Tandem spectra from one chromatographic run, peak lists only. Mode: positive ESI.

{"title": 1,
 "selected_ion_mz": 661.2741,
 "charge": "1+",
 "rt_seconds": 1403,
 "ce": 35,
 "x": [221.2416, 233.1209, 251.1225, 254.1945, 314.2902, 354.7310, 392.9072, 394.3544, 422.9791, 437.2423, 438.0881, 448.1928, 461.2501, 480.6980, 498.8043, 503.3121, 510.1292, 548.2820, 555.1881, 607.1470, 615.3520, 617.4233, 629.3597, 642.2864, 643.2650, 644.7977, 645.5543, 652.4344],
 "RelativeIntensity": [8, 31, 16, 8, 13, 11, 17, 8, 9, 10, 14, 9, 13, 14, 24, 29, 14, 11, 23, 12, 7, 8, 11, 17, 100, 13, 11, 9]}

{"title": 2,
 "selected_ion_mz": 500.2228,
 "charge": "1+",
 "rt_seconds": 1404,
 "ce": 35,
 "x": [163.1714, 174.1126, 178.1135, 224.1446, 233.1291, 234.1353, 249.1301, 252.1152, 278.2103, 305.8435, 308.1153, 318.1818, 319.8918, 324.1814, 325.2942, 326.2771, 338.1119, 350.3316, 410.8819, 429.4770, 436.2596, 454.2306, 464.0837, 466.3442, 468.4135, 472.8814, 482.2697, 483.3813],
 "RelativeIntensity": [17, 54, 9, 5, 34, 54, 19, 68, 4, 6, 6, 98, 4, 6, 7, 10, 4, 9, 6, 6, 5, 14, 79, 6, 5, 5, 100, 6]}

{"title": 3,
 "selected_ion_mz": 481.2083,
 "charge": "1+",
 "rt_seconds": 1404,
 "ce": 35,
 "x": [159.0591, 161.1239, 163.1259, 177.1349, 187.1668, 189.2352, 197.1594, 205.1657, 207.1712, 215.2507, 231.1681, 233.1207, 249.1786, 261.0643, 299.2360, 305.1290, 317.2685, 323.1187, 336.9890, 359.0507, 377.2027, 419.0571, 432.0737, 435.1404, 437.3199, 445.0530, 463.0748, 463.7822],
 "RelativeIntensity": [7, 4, 3, 7, 28, 4, 3, 7, 3, 18, 20, 48, 3, 8, 8, 4, 5, 4, 3, 13, 8, 28, 4, 6, 8, 13, 100, 3]}

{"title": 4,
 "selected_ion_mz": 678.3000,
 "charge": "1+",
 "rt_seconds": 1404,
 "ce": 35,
 "x": [205.2022, 213.1709, 215.2189, 230.9589, 233.1549, 248.8420, 250.9209, 323.1248, 336.9996, 341.0510, 359.2255, 377.1320, 399.1825, 417.2274, 419.1422, 427.0707, 435.1221, 444.4495, 445.1215, 463.0887, 480.2180, 481.0067, 498.5055, 499.1275, 516.0516, 606.9782, 625.1286, 643.0291],
 "RelativeIntensity": [2, 3, 8, 13, 100, 5, 4, 4, 2, 4, 2, 5, 5, 5, 9, 3, 8, 12, 38, 61, 5, 43, 6, 3, 3, 2, 5, 4]}

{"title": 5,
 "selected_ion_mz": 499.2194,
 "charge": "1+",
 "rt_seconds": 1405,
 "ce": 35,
 "x": [145.1264, 159.1532, 161.0938, 187.1969, 212.9213, 215.1345, 231.1232, 233.1254, 249.0977, 251.1246, 317.1025, 319.2057, 337.1697, 345.9069, 377.3040, 419.1558, 435.1815, 437.2066, 453.3282, 462.7479, 463.3662, 467.7612, 471.3227, 479.1828, 480.9136, 481.7967, 483.3965, 490.2982],
 "RelativeIntensity": [4, 6, 4, 18, 4, 3, 29, 73, 29, 100, 6, 6, 9, 3, 5, 6, 5, 5, 4, 20, 19, 3, 3, 3, 46, 7, 3, 6]}

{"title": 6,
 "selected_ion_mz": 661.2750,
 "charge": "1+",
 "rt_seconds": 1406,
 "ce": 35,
 "x": [250.9202, 331.0876, 337.1054, 349.0414, 359.2994, 368.3232, 412.4163, 431.1121, 443.0166, 449.3965, 461.3550, 487.3735, 499.1670, 503.3413, 512.1219, 519.2346, 533.3179, 580.0548, 586.5663, 591.1846, 605.3148, 617.5206, 624.6113, 625.3187, 629.1174, 642.5463, 643.2330, 645.5659],
 "RelativeIntensity": [16, 32, 14, 10, 24, 24, 32, 12, 22, 21, 23, 30, 78, 58, 22, 18, 21, 51, 20, 30, 31, 73, 58, 63, 46, 100, 99, 21]}

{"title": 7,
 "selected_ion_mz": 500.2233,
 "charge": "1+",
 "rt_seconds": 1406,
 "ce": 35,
 "x": [146.1600, 174.1247, 187.2402, 216.0432, 218.2579, 231.1418, 233.0833, 234.0809, 250.1285, 251.0353, 252.1407, 268.1555, 300.0504, 318.2420, 329.9949, 354.1384, 367.1351, 369.7485, 372.3130, 387.2870, 394.2671, 439.9748, 454.1180, 460.9364, 463.9856, 482.0923, 483.3406, 484.7255],
 "RelativeIntensity": [5, 25, 11, 7, 7, 12, 13, 21, 12, 32, 51, 5, 39, 73, 5, 6, 9, 5, 5, 5, 5, 18, 12, 8, 39, 100, 6, 9]}

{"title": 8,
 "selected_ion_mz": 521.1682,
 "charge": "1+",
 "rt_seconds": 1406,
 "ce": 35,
 "x": [177.0947, 233.2834, 272.9554, 291.1650, 303.2318, 323.2004, 324.0417, 336.1339, 339.1094, 359.2393, 363.8229, 373.1035, 380.2700, 396.8858, 420.1622, 430.9382, 435.2156, 437.0621, 440.1148, 446.3441, 455.2829, 458.9092, 476.7596, 477.4122, 484.9957, 502.5059, 503.2187, 504.2718],
 "RelativeIntensity": [100, 10, 22, 10, 20, 8, 9, 10, 76, 19, 8, 9, 12, 13, 10, 19, 10, 11, 39, 10, 11, 18, 8, 9, 15, 25, 55, 28]}

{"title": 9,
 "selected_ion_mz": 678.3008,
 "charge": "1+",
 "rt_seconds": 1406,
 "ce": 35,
 "x": [205.2635, 213.0501, 215.1263, 231.0809, 233.1660, 248.9106, 251.0254, 323.1107, 341.3044, 359.1982, 377.0505, 393.0087, 401.3199, 409.1173, 417.0471, 419.2363, 426.9536, 434.9923, 444.3392, 445.0255, 463.1270, 480.3211, 481.0927, 498.1841, 498.7991, 625.0305, 642.8438, 660.2950],
 "RelativeIntensity": [4, 3, 9, 13, 100, 7, 7, 7, 8, 4, 3, 4, 3, 3, 4, 8, 5, 7, 11, 43, 73, 14, 38, 8, 18, 6, 4, 4]}

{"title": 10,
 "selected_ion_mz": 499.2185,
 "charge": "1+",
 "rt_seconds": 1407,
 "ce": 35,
 "x": [162.9840, 177.1760, 205.2281, 212.9223, 214.9017, 231.0059, 233.0798, 249.0352, 251.0710, 261.1875, 283.2043, 307.1842, 325.1105, 337.2505, 359.1922, 377.0179, 403.1671, 408.4554, 435.3346, 444.4580, 445.2072, 453.2294, 455.0607, 463.1228, 472.8070, 481.0445, 482.0534, 489.0335],
 "RelativeIntensity": [7, 8, 35, 5, 4, 19, 100, 17, 87, 4, 4, 10, 4, 9, 5, 8, 3, 6, 3, 7, 12, 7, 5, 77, 4, 92, 8, 10]}

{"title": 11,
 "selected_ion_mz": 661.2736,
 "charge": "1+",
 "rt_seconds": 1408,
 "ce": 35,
 "x": [253.1514, 283.8173, 301.3190, 313.3353, 317.1747, 395.1183, 412.3001, 430.3672, 442.3280, 443.0940, 461.4540, 469.2925, 481.4197, 486.2300, 490.3854, 501.5042, 508.4407, 537.3578, 579.5886, 604.9921, 612.2324, 615.2559, 625.1987, 629.1807, 633.1884, 635.7338, 643.3293, 644.1975],
 "RelativeIntensity": [12, 17, 7, 9, 6, 10, 7, 11, 6, 13, 7, 6, 10, 19, 9, 9, 10, 30, 10, 9, 10, 12, 7, 27, 6, 16, 100, 5]}

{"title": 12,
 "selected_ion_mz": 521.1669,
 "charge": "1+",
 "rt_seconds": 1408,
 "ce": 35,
 "x": [177.1707, 195.1652, 219.2350, 261.2300, 273.1559, 279.2486, 287.1812, 297.0004, 303.2253, 311.3414, 314.8242, 321.1514, 338.9940, 345.9818, 347.2274, 350.1877, 358.8854, 397.0449, 423.4800, 430.0212, 431.0576, 467.2377, 477.3598, 485.2673, 490.3700, 495.4048, 502.9046, 504.2752],
 "RelativeIntensity": [100, 8, 6, 6, 66, 7, 6, 6, 17, 14, 21, 6, 59, 7, 9, 10, 7, 9, 5, 6, 5, 8, 15, 26, 7, 14, 57, 12]}

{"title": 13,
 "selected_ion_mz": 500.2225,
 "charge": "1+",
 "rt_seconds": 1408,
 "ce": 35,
 "x": [163.1268, 174.0075, 211.9897, 233.1145, 234.0666, 251.1639, 252.2339, 276.3224, 282.2985, 300.1241, 318.2110, 320.1855, 322.9837, 342.2456, 347.0492, 351.3551, 400.3555, 404.3144, 413.1847, 429.1150, 429.7211, 435.0041, 455.2288, 458.1998, 464.2964, 482.1681, 485.0551, 490.9331],
 "RelativeIntensity": [13, 41, 12, 17, 14, 12, 25, 9, 9, 60, 12, 13, 9, 11, 9, 17, 9, 19, 12, 12, 16, 12, 13, 10, 28, 100, 12, 14]}

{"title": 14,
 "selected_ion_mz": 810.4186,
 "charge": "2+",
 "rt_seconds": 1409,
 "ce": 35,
 "x": [308.2512, 456.2627, 666.0513, 679.7791, 680.5992, 722.6698, 727.6624, 736.5453, 737.3668, 788.1952, 792.7604, 793.5662, 801.4684, 994.3704, 1065.4373, 1066.4867, 1164.4731, 1165.4885, 1166.3816, 1221.4641, 1222.5291],
 "RelativeIntensity": [2, 2, 14, 28, 28, 16, 5, 100, 10, 17, 4, 7, 2, 5, 8, 4, 17, 10, 2, 6, 5]}

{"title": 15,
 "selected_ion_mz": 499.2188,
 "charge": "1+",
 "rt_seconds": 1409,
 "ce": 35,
 "x": [147.1594, 187.1790, 205.1276, 215.2704, 231.0499, 233.0947, 249.0533, 250.9843, 308.0831, 317.2812, 319.1683, 323.3414, 325.1575, 359.1349, 377.2648, 399.4225, 409.0664, 427.1441, 430.3995, 435.2699, 437.0746, 439.1027, 444.7205, 453.6968, 455.4167, 462.1784, 463.0549, 480.9369],
 "RelativeIntensity": [6, 18, 37, 8, 10, 100, 14, 80, 6, 21, 5, 12, 9, 8, 12, 8, 13, 7, 5, 6, 8, 6, 14, 7, 5, 9, 34, 78]}

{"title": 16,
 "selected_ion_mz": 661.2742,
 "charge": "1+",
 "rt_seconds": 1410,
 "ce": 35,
 "x": [197.1848, 236.0951, 309.1326, 331.1321, 369.3436, 376.8117, 420.1672, 462.4308, 471.2139, 479.1619, 481.4216, 499.4241, 501.4244, 503.2325, 504.2841, 528.9355, 531.2593, 566.0027, 573.1231, 580.3350, 602.5886, 609.2892, 617.3906, 624.6487, 629.3101, 637.4655, 643.1902, 644.6937],
 "RelativeIntensity": [9, 10, 16, 25, 18, 12, 9, 15, 13, 17, 14, 9, 11, 16, 11, 22, 11, 26, 8, 33, 18, 13, 29, 14, 12, 22, 100, 49]}

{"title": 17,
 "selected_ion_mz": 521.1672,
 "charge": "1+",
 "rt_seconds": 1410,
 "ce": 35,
 "x": [177.1142, 254.9447, 273.0984, 287.2434, 292.2891, 297.2834, 303.1848, 305.0686, 313.1197, 315.1212, 324.3380, 329.1804, 338.9761, 346.9327, 357.9706, 358.9660, 381.3186, 391.4681, 396.2106, 440.4556, 462.1857, 475.1551, 477.1358, 484.8849, 497.2022, 502.8586, 503.4860, 512.0485],
 "RelativeIntensity": [100, 9, 93, 6, 10, 17, 18, 5, 5, 5, 8, 9, 33, 6, 5, 22, 5, 8, 11, 15, 6, 6, 39, 14, 5, 84, 23, 11]}

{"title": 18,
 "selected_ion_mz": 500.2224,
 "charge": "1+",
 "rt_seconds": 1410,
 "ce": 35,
 "x": [147.1034, 162.9092, 174.1586, 233.2195, 239.8249, 251.8832, 292.2511, 318.1572, 320.2780, 338.1597, 342.2318, 363.3177, 385.8678, 391.2374, 409.9032, 412.4543, 414.2816, 418.7722, 422.9168, 440.3844, 445.2725, 474.7039, 477.5077, 481.4754, 482.2581, 484.3847, 491.1777, 491.7906],
 "RelativeIntensity": [13, 12, 18, 13, 15, 59, 12, 35, 14, 19, 15, 23, 12, 12, 19, 19, 30, 42, 15, 12, 18, 23, 34, 23, 100, 14, 26, 13]}

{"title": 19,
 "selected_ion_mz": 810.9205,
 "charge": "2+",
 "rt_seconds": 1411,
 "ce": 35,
 "x": [666.0300, 680.0576, 680.8715, 722.5883, 727.6378, 736.5381, 737.4049, 780.0123, 787.8465, 788.5830, 792.7296, 793.5038, 801.4796, 994.4046, 995.5505, 1065.4324, 1066.4949, 1164.4132, 1165.4663, 1221.4822, 1222.4834],
 "RelativeIntensity": [10, 48, 5, 15, 3, 100, 9, 3, 10, 10, 4, 7, 3, 4, 2, 9, 4, 17, 8, 10, 3]}

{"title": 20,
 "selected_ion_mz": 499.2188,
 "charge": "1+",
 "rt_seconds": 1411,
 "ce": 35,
 "x": [163.1782, 205.2224, 215.1992, 231.2796, 233.2482, 248.9537, 251.0282, 253.2495, 307.2332, 318.3704, 325.3027, 337.0439, 349.1263, 365.9708, 379.2641, 417.3243, 420.9757, 426.3138, 440.9276, 444.4321, 445.2144, 453.0718, 463.1001, 469.3117, 471.0633, 480.7373, 481.5193, 490.1500],
 "RelativeIntensity": [13, 34, 18, 8, 85, 13, 70, 8, 10, 10, 8, 47, 9, 19, 8, 15, 11, 16, 16, 22, 14, 50, 59, 11, 8, 100, 60, 13]}

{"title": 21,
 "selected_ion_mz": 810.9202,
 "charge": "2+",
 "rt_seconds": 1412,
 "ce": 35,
 "x": [456.2956, 665.9468, 679.7881, 680.4875, 722.2958, 722.9283, 727.6504, 736.5432, 737.4133, 787.8698, 788.5928, 793.2047, 794.0220, 801.7444, 994.4233, 995.3687, 1065.4847, 1066.4944, 1164.5609, 1165.5618, 1166.5516, 1221.4757, 1222.6226],
 "RelativeIntensity": [3, 13, 31, 27, 5, 7, 4, 100, 11, 13, 10, 6, 4, 4, 3, 2, 6, 4, 17, 9, 2, 6, 5]}

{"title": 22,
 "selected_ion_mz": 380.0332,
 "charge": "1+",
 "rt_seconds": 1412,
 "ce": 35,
 "x": [311.9578],
 "RelativeIntensity": [100]}

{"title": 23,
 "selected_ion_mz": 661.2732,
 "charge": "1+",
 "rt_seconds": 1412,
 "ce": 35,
 "x": [197.1975, 205.2175, 232.9797, 251.9526, 268.7821, 278.8892, 309.3167, 323.2495, 381.8903, 427.3123, 460.1786, 468.2263, 499.4301, 503.6624, 514.2085, 516.3192, 528.4615, 555.4006, 561.0262, 562.2443, 579.9053, 582.8551, 587.5385, 617.0525, 629.2626, 643.0859, 644.7772, 647.0204],
 "RelativeIntensity": [7, 7, 7, 12, 6, 9, 6, 7, 7, 15, 7, 8, 23, 9, 15, 8, 7, 7, 13, 10, 19, 14, 23, 9, 60, 100, 15, 10]}

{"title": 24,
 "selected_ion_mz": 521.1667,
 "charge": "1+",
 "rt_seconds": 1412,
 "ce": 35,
 "x": [153.1434, 177.1178, 184.1593, 194.9305, 273.1450, 291.0917, 293.2443, 297.0319, 315.0923, 320.9370, 324.1667, 327.1864, 329.3715, 339.0165, 341.2695, 381.1557, 401.0748, 440.1030, 449.4942, 466.7420, 474.9957, 477.2975, 485.2219, 489.2744, 502.2535, 503.1131, 504.2546, 511.7551],
 "RelativeIntensity": [5, 59, 4, 11, 100, 4, 9, 12, 9, 6, 8, 5, 7, 34, 4, 5, 4, 5, 4, 7, 7, 5, 17, 5, 6, 33, 8, 5]}

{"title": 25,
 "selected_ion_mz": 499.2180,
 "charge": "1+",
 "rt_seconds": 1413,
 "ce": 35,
 "x": [163.0795, 187.2131, 205.1843, 215.2687, 231.1595, 233.1190, 251.1435, 337.2921, 366.1614, 374.3982, 377.3356, 393.2136, 397.9719, 401.2397, 412.9612, 417.9936, 439.5227, 453.0582, 455.2587, 461.9547, 463.0291, 467.4100, 472.0461, 478.6685, 480.7348, 481.6507, 482.4366, 483.2922],
 "RelativeIntensity": [25, 45, 12, 18, 22, 45, 100, 17, 17, 18, 26, 12, 31, 17, 31, 16, 27, 15, 13, 22, 33, 22, 27, 27, 63, 47, 21, 31]}

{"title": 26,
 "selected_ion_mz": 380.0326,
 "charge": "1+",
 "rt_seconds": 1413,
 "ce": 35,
 "x": [311.9544],
 "RelativeIntensity": [100]}

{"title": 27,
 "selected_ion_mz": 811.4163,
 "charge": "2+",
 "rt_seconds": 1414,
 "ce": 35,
 "x": [308.1883, 666.2012, 666.8464, 680.2057, 681.0141, 722.8237, 723.7212, 727.7580, 728.5949, 736.9152, 737.8966, 788.3329, 789.0819, 793.3132, 794.1343, 802.1438, 995.4810, 1065.4163, 1066.4666, 1164.4259, 1165.4536, 1166.4640, 1221.4720, 1222.5251, 1223.4679],
 "RelativeIntensity": [2, 9, 4, 39, 12, 10, 3, 4, 4, 100, 4, 15, 7, 4, 9, 2, 3, 4, 8, 8, 15, 5, 2, 7, 3]}

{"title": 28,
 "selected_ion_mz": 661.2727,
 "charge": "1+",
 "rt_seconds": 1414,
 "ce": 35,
 "x": [217.0457, 333.1292, 347.3030, 394.7252, 395.4344, 435.2285, 478.9304, 480.2155, 499.1520, 503.4333, 504.3163, 513.9669, 518.2214, 519.6865, 529.4879, 531.1160, 534.1190, 536.2043, 557.0256, 596.3265, 597.2327, 614.8860, 615.5370, 625.1141, 629.2958, 632.7239, 643.2763, 645.3337],
 "RelativeIntensity": [7, 11, 12, 14, 25, 12, 13, 10, 9, 15, 30, 10, 13, 9, 9, 33, 12, 15, 21, 16, 17, 21, 8, 28, 48, 16, 100, 19]}

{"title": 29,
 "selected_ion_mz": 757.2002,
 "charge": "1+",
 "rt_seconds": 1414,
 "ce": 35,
 "x": [273.1835, 287.1387, 291.1867, 323.0541, 429.3222, 449.0343, 473.0972, 548.3845, 553.6631, 563.1288, 565.3935, 577.0248, 585.1258, 591.0565, 594.0515, 595.3328, 601.2199, 619.1386, 636.7593, 658.1133, 671.1896, 676.6218, 690.0884, 713.4982, 725.8909, 738.2208, 739.2045, 740.4588],
 "RelativeIntensity": [18, 100, 29, 22, 17, 43, 36, 24, 25, 23, 17, 17, 26, 17, 17, 39, 26, 19, 21, 62, 21, 56, 46, 38, 29, 91, 72, 34]}

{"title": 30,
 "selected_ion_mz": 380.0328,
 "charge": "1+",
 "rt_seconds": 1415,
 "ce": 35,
 "x": [311.8954],
 "RelativeIntensity": [100]}

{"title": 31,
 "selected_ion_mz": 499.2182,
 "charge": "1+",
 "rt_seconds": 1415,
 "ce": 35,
 "x": [201.0879, 204.9976, 230.9843, 233.0665, 248.8484, 251.2232, 288.8371, 295.0636, 306.9536, 319.0754, 323.1978, 325.1939, 335.3915, 337.0498, 367.0795, 370.0642, 423.1198, 453.2221, 455.0770, 455.7191, 462.9598, 467.3034, 471.0121, 477.4767, 481.1329, 482.2552, 483.0933, 490.4393],
 "RelativeIntensity": [9, 7, 21, 66, 12, 35, 10, 17, 10, 42, 15, 9, 9, 29, 8, 12, 13, 21, 8, 8, 29, 25, 10, 18, 100, 12, 12, 8]}

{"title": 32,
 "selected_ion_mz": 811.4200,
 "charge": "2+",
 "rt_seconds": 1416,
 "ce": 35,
 "x": [308.1574, 666.1485, 667.0241, 680.2041, 680.9422, 722.7858, 723.4564, 727.7136, 728.5413, 736.7661, 737.4863, 780.2674, 788.4790, 789.4431, 793.2360, 793.9691, 802.0755, 994.4561, 995.5042, 1065.5679, 1066.4771, 1164.4741, 1165.5115, 1166.5729, 1221.5575, 1222.5037, 1223.4751],
 "RelativeIntensity": [2, 13, 5, 47, 14, 12, 6, 3, 4, 100, 35, 3, 21, 2, 6, 10, 2, 2, 4, 4, 6, 8, 20, 5, 3, 8, 2]}

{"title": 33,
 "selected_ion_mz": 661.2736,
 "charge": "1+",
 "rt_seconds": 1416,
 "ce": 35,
 "x": [249.0597, 263.0915, 264.8769, 337.2744, 347.0845, 365.3591, 366.3643, 393.4147, 395.1095, 413.2635, 469.5098, 479.2797, 487.2881, 499.2071, 503.1493, 555.4645, 580.2840, 586.2558, 595.3060, 601.2849, 614.9902, 616.9340, 625.2089, 629.2734, 632.1782, 643.0517, 643.7197, 645.7279],
 "RelativeIntensity": [3, 4, 3, 4, 9, 13, 12, 14, 6, 10, 10, 3, 11, 4, 29, 7, 21, 9, 8, 4, 53, 5, 16, 7, 5, 100, 8, 7]}

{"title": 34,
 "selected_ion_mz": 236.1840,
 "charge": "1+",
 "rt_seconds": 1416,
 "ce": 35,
 "x": [86.1206, 87.1401, 166.1340],
 "RelativeIntensity": [100, 53, 2]}

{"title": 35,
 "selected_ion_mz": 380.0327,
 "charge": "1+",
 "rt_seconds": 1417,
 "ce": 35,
 "x": [311.8858],
 "RelativeIntensity": [100]}

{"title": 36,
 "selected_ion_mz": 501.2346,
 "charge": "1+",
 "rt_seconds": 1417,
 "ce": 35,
 "x": [177.0928, 189.1882, 199.1884, 217.2392, 235.2432, 248.9971, 251.1156, 253.1280, 267.1813, 291.1438, 318.9660, 338.9841, 362.9965, 364.8137, 368.3665, 405.3394, 412.3179, 443.1173, 444.6807, 456.0543, 457.3533, 465.0909, 466.4816, 469.3535, 482.6679, 483.3398, 490.2807, 492.2184],
 "RelativeIntensity": [5, 5, 4, 6, 12, 9, 4, 20, 4, 4, 4, 14, 5, 5, 5, 10, 10, 4, 4, 6, 6, 27, 6, 5, 34, 100, 9, 9]}

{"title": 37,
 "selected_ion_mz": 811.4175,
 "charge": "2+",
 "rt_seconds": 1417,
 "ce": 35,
 "x": [308.2542, 666.2206, 666.8726, 680.2821, 680.9688, 722.8283, 723.5104, 728.1072, 736.7635, 737.4669, 788.3671, 789.1249, 793.2978, 794.0882, 802.3589, 994.4223, 995.5312, 1065.5157, 1066.5302, 1164.7139, 1165.5637, 1166.5649, 1221.6039, 1222.5090, 1223.5947, 1359.6119],
 "RelativeIntensity": [4, 13, 4, 48, 16, 14, 7, 6, 100, 38, 13, 9, 6, 7, 6, 4, 5, 5, 6, 8, 21, 4, 2, 9, 2, 2]}

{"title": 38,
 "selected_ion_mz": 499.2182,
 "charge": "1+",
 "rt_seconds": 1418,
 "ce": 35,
 "x": [163.0325, 233.1743, 248.7790, 251.1593, 275.2805, 295.1937, 300.0760, 307.2436, 308.0993, 317.0703, 321.3065, 337.1353, 343.0505, 374.2733, 401.9154, 410.2026, 416.3389, 418.9953, 433.4069, 452.9897, 455.1309, 461.0124, 462.9380, 467.3432, 470.0408, 471.6696, 481.1636, 489.8289],
 "RelativeIntensity": [15, 38, 4, 25, 6, 10, 6, 12, 10, 5, 3, 11, 6, 12, 4, 4, 6, 3, 4, 44, 10, 16, 16, 10, 12, 19, 100, 30]}

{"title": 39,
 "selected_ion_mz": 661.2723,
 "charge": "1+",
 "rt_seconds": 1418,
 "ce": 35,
 "x": [224.0484, 257.3038, 281.1054, 331.3511, 377.2189, 379.3781, 383.1251, 388.9728, 394.2836, 429.7557, 448.9135, 452.0328, 461.2852, 485.2660, 499.1882, 501.2692, 507.3514, 540.1229, 561.7443, 567.3781, 575.1110, 601.2274, 615.0859, 625.6123, 633.3630, 643.0152, 643.9539, 652.6694],
 "RelativeIntensity": [11, 15, 23, 15, 19, 9, 24, 14, 11, 13, 13, 11, 9, 14, 38, 15, 12, 14, 33, 13, 13, 14, 100, 22, 10, 60, 18, 18]}

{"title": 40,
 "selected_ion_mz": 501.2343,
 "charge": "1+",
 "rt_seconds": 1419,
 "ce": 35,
 "x": [161.1511, 175.0431, 235.2173, 248.9665, 251.1304, 253.1042, 267.2789, 291.2204, 307.3710, 325.2916, 336.7271, 339.1502, 395.3529, 405.8768, 412.3418, 432.2234, 437.1356, 439.3569, 447.0478, 448.4457, 455.2361, 456.2950, 457.1715, 465.1189, 473.0128, 483.0241, 484.0537, 492.0794],
 "RelativeIntensity": [3, 4, 4, 6, 6, 14, 15, 3, 3, 3, 3, 6, 4, 14, 13, 3, 3, 12, 9, 7, 4, 5, 3, 24, 5, 100, 3, 11]}

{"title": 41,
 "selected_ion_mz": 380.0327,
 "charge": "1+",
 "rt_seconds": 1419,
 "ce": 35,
 "x": [311.9550],
 "RelativeIntensity": [100]}

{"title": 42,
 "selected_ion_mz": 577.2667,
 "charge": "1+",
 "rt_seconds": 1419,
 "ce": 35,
 "x": [233.2308, 253.1634, 255.2837, 285.9755, 293.0127, 329.3338, 377.3242, 379.2242, 395.0831, 396.4455, 397.3174, 414.4179, 415.0943, 435.2611, 440.2042, 481.3773, 487.4346, 513.3346, 515.5400, 533.3491, 534.6387, 541.1727, 548.6650, 558.5401, 559.2211, 561.4211, 562.8754, 565.6274],
 "RelativeIntensity": [18, 11, 31, 7, 7, 7, 9, 18, 22, 24, 48, 26, 34, 12, 28, 7, 14, 10, 7, 81, 7, 35, 35, 28, 100, 6, 12, 7]}

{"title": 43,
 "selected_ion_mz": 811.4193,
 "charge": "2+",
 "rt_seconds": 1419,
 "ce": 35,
 "x": [308.2757, 666.2098, 667.1450, 671.3115, 680.2542, 680.9678, 722.8856, 723.6231, 727.7456, 728.4379, 736.8286, 737.5881, 788.5191, 793.6049, 794.4600, 802.2212, 994.4786, 995.5003, 1065.3673, 1066.4763, 1164.4680, 1165.5579, 1166.5679, 1221.5652, 1222.5137, 1223.4777],
 "RelativeIntensity": [3, 9, 4, 3, 47, 17, 14, 4, 4, 4, 100, 25, 21, 6, 2, 6, 2, 4, 6, 8, 12, 15, 5, 4, 6, 3]}

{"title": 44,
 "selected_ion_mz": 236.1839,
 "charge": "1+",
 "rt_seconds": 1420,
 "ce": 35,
 "x": [86.1147, 87.1089, 166.1800],
 "RelativeIntensity": [100, 60, 3]}

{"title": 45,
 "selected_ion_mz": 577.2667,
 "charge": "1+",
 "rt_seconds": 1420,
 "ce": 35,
 "x": [251.1945, 255.3181, 273.2520, 286.2437, 311.1218, 335.1368, 365.2767, 367.1653, 369.2907, 377.2005, 379.4009, 395.0974, 396.2540, 397.0170, 414.3506, 415.4540, 439.8273, 505.2868, 520.2571, 522.9595, 533.2130, 537.7787, 541.0237, 548.5534, 558.5091, 559.2702, 568.0377, 568.8450],
 "RelativeIntensity": [12, 44, 17, 12, 11, 13, 26, 10, 19, 28, 28, 25, 36, 80, 47, 43, 24, 13, 10, 37, 100, 12, 63, 40, 47, 98, 26, 11]}

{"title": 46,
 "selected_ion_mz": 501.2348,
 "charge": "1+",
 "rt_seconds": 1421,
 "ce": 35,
 "x": [231.0021, 239.1366, 249.2673, 252.9743, 267.1621, 307.1566, 308.2397, 328.0756, 339.1793, 352.9368, 354.1503, 362.9772, 369.2668, 371.0187, 372.0965, 379.3704, 381.1493, 405.2170, 405.8542, 436.4225, 439.9301, 447.0038, 455.3708, 456.1939, 457.2582, 465.1396, 468.2602, 483.1265],
 "RelativeIntensity": [3, 2, 4, 7, 8, 7, 2, 3, 11, 2, 5, 3, 3, 3, 6, 3, 3, 3, 3, 8, 6, 11, 5, 2, 12, 18, 3, 100]}

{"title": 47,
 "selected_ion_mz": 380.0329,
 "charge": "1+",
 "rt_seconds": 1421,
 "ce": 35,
 "x": [311.9018],
 "RelativeIntensity": [100]}

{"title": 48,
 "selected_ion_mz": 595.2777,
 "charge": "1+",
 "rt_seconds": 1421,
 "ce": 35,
 "x": [178.1311, 195.2516, 286.3294, 347.1315, 348.2071, 351.0596, 368.2304, 383.2567, 397.0574, 415.3509, 416.4838, 422.3325, 432.0020, 434.2203, 435.3267, 437.1524, 466.3616, 477.8337, 489.8410, 498.3938, 512.9847, 514.0850, 545.1041, 551.1494, 557.3558, 559.3339, 577.2031, 579.1714],
 "RelativeIntensity": [12, 40, 9, 95, 13, 9, 16, 43, 19, 27, 11, 22, 20, 94, 15, 13, 33, 9, 12, 10, 12, 12, 9, 22, 9, 10, 100, 38]}

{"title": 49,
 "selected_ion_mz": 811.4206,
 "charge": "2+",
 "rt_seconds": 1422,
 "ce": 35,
 "x": [308.2096, 665.7939, 666.5975, 680.3904, 681.4364, 722.9235, 728.0949, 736.4238, 737.0562, 737.9300, 780.4067, 788.3218, 788.9990, 793.7039, 794.4014, 802.0351, 994.3593, 995.4490, 1065.4360, 1066.4492, 1164.5134, 1165.4961, 1166.4639, 1221.6542, 1222.6140, 1223.6721],
 "RelativeIntensity": [2, 3, 14, 62, 4, 17, 6, 21, 100, 4, 4, 15, 7, 9, 4, 4, 2, 3, 4, 7, 9, 21, 5, 6, 9, 2]}

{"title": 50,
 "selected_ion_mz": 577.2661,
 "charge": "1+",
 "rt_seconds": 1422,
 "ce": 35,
 "x": [215.1757, 233.0148, 254.2967, 255.3096, 286.2090, 299.0363, 365.4095, 377.0074, 379.1788, 395.1904, 397.3639, 414.2864, 415.2198, 426.2790, 435.1392, 463.3540, 472.2172, 484.8726, 495.6522, 519.8367, 523.2421, 533.2525, 536.3229, 540.9598, 548.3540, 559.0698, 559.7571, 569.3495],
 "RelativeIntensity": [6, 10, 5, 14, 7, 5, 7, 10, 9, 8, 29, 37, 12, 8, 6, 7, 9, 8, 10, 8, 33, 17, 9, 31, 25, 100, 6, 7]}

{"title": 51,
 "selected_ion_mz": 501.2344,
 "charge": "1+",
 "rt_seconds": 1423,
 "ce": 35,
 "x": [204.0356, 231.9604, 235.2243, 249.1622, 253.1553, 267.2130, 269.1627, 299.3246, 302.7601, 310.1722, 314.2805, 339.2720, 354.0927, 372.2037, 409.7030, 413.1562, 419.2972, 428.4753, 431.9326, 440.2220, 441.4816, 456.3348, 457.1848, 464.9692, 472.7930, 483.1664, 484.3168, 491.9487],
 "RelativeIntensity": [4, 4, 7, 6, 11, 27, 9, 9, 11, 26, 12, 6, 18, 18, 4, 4, 13, 4, 4, 4, 5, 4, 7, 50, 5, 100, 5, 21]}

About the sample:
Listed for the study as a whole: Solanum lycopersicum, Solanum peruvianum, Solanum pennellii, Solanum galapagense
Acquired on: LTQ-FT (Thermo Fisher Scientific)
Sample: organism: Solanum habrochaites; tissue: fruit; cultivar: LA1777
Study: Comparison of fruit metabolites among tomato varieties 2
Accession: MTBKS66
